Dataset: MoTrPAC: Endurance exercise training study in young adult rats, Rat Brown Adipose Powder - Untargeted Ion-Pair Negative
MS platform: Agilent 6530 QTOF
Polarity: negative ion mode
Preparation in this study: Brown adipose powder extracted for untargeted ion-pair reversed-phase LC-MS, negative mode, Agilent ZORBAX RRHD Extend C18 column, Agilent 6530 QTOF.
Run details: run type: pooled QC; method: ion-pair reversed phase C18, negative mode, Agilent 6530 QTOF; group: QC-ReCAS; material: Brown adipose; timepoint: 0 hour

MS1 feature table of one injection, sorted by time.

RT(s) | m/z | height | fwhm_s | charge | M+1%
632 | 806.846 | 1.9e3 | 5 | - | -
633 | 509.072 | 6.2e3 | 6 | 1 | 29
633 | 527.045 | 5.6e3 | 7 | 1 | 34
633 | 580.125 | 3.0e3 | 4 | - | -
633 | 665.104 | 3.0e3 | 4 | 1 | 48
633 | 443.109 | 3.0e3 | 5 | - | -
633 | 558.144 | 2.8e3 | 4 | 1 | 55
633 | 750.080 | 1.8e3 | 4 | - | -
634 | 968.191 | 7.6e3 | 5 | 1 | 41
634 | 530.038 | 6.2e3 | 6 | 1 | 42
634 | 792.219 | 4.9e3 | 5 | 1 | 45
634 | 877.195 | 4.9e3 | 6 | 1 | 63
634 | 1053.168 | 4.6e3 | 6 | 1 | 54
634 | 813.184 | 4.6e3 | 5 | 1 | 66
634 | 443.065 | 3.9e3 | 5 | - | -
634 | 1160.339 | 3.8e3 | 4 | 1 | 80
634 | 962.175 | 3.5e3 | 6 | 1 | 42
634 | 503.123 | 3.0e3 | 6 | 1 | 39
634 | 143.086 | 2.3e3 | 8 | - | -
634 | 810.192 | 2.2e3 | 4 | - | -
634 | 877.257 | 2.1e3 | 6 | 1 | 69
634 | 1165.299 | 2.0e3 | 4 | - | -
634 | 1067.777 | 2.0e3 | 4 | - | -
634 | 789.242 | 1.9e3 | 4 | - | -
634 | 491.027 | 1.8e3 | 6 | - | -
634 | 493.095 | 1.8e3 | 5 | 1 | 40
634 | 1166.856 | 1.8e3 | 4 | - | -
634 | 550.071 | 1.8e3 | 6 | - | -
634 | 1109.761 | 1.8e3 | 4 | 2 | 69
634 | 774.200 | 1.8e3 | 5 | 1 | 45
635 | 770.021 | 6.8e3 | 7 | 1 | 25
635 | 509.140 | 6.7e3 | 7 | 1 | 30
635 | 512.115 | 5.6e3 | 7 | 1 | 24
635 | 855.000 | 4.2e3 | 7 | 1 | 25
635 | 679.028 | 4.2e3 | 7 | 1 | 25
635 | 764.006 | 3.3e3 | 8 | 1 | 34
635 | 1047.153 | 2.9e3 | 6 | 1 | 51
635 | 381.112 | 2.5e3 | 5 | - | -
635 | 1138.149 | 2.5e3 | 6 | 1 | 60
635 | 132.924 | 2.3e3 | 8 | - | -
635 | 939.978 | 2.1e3 | 6 | - | -
636 | 594.050 | 5.3e3 | 7 | 1 | 24
636 | 130.944 | 3.4e3 | 9 | - | -
636 | 848.983 | 2.8e3 | 7 | 1 | 29
636 | 594.116 | 2.0e3 | 7 | 1 | 43
636 | 597.093 | 1.9e3 | 8 | - | -
637 | 517.104 | 2.6e3 | 4 | - | -
638 | 480.859 | 2.5e3 | 9 | - | -
639 | 316.921 | 7.6e3 | 16 | - | -
639 | 225.927 | 7.4e3 | 21 | - | -
639 | 601.009 | 7.4e3 | 6 | - | -
639 | 395.882 | 4.7e3 | 9 | - | -
639 | 622.992 | 4.5e3 | 6 | - | -
639 | 565.837 | 3.7e3 | 14 | - | -
639 | 310.904 | 2.9e3 | 6 | - | -
640 | 707.969 | 4.3e3 | 6 | 1 | 27
640 | 792.946 | 4.0e3 | 6 | 1 | 30
640 | 877.924 | 3.9e3 | 6 | 1 | 21
640 | 735.792 | 3.5e3 | 12 | - | -
640 | 820.770 | 3.1e3 | 12 | - | -
640 | 685.986 | 3.0e3 | 6 | - | -
640 | 1132.856 | 2.7e3 | 4 | - | -
640 | 1047.879 | 2.6e3 | 5 | - | -
640 | 962.902 | 2.5e3 | 6 | - | -
640 | 905.747 | 2.3e3 | 15 | - | -
641 | 650.815 | 4.0e3 | 11 | - | -
642 | 283.083 | 2.5e3 | 6 | - | -
644 | 806.132 | 4.8e3 | 6 | 1 | 31
644 | 525.036 | 3.2e3 | 6 | 1 | 28
644 | 1061.066 | 3.1e3 | 5 | 1 | 29
644 | 976.087 | 3.0e3 | 6 | 1 | 45
645 | 891.110 | 4.4e3 | 5 | 1 | 31
645 | 869.126 | 2.6e3 | 6 | 1 | 40
650 | 505.989 | 5.7e3 | 11 | - | -
650 | 527.970 | 2.4e3 | 12 | - | -
651 | 480.115 | 5.7e3 | 6 | 1 | 29
651 | 502.096 | 2.1e3 | 5 | - | -
658 | 497.076 | 3.4e3 | 5 | 1 | 21
665 | 412.965 | 4.5e3 | 5 | - | -
665 | 598.179 | 3.7e3 | 4 | - | -
665 | 462.191 | 3.5e3 | 10 | - | -
673 | 131.945 | 7.9e3 | 14 | - | -
673 | 194.989 | 7.4e3 | 6 | - | -
673 | 130.992 | 3.5e3 | 11 | - | -
673 | 459.193 | 3.1e3 | 7 | 1 | 19
673 | 379.297 | 2.8e3 | 5 | - | -
674 | 128.950 | 2.7e3 | 11 | - | -
675 | 241.011 | 4.5e3 | 6 | - | -
675 | 112.986 | 3.3e3 | 6 | - | -
675 | 162.983 | 2.1e3 | 8 | - | -
676 | 1081.719 | 4.5e3 | 19 | - | -
676 | 126.989 | 3.9e3 | 10 | - | -
676 | 99.926 | 2.8e3 | 11 | - | -
677 | 395.149 | 6.3e3 | 26 | 1 | 37
677 | 63.993 | 5.8e3 | 11 | - | -
677 | 62.989 | 3.2e3 | 12 | - | -
677 | 133.924 | 2.1e3 | 11 | - | -
678 | 161.914 | 5.9e3 | 39 | - | -
678 | 116.928 | 5.4e3 | 20 | - | -
678 | 226.996 | 4.6e3 | 9 | - | -
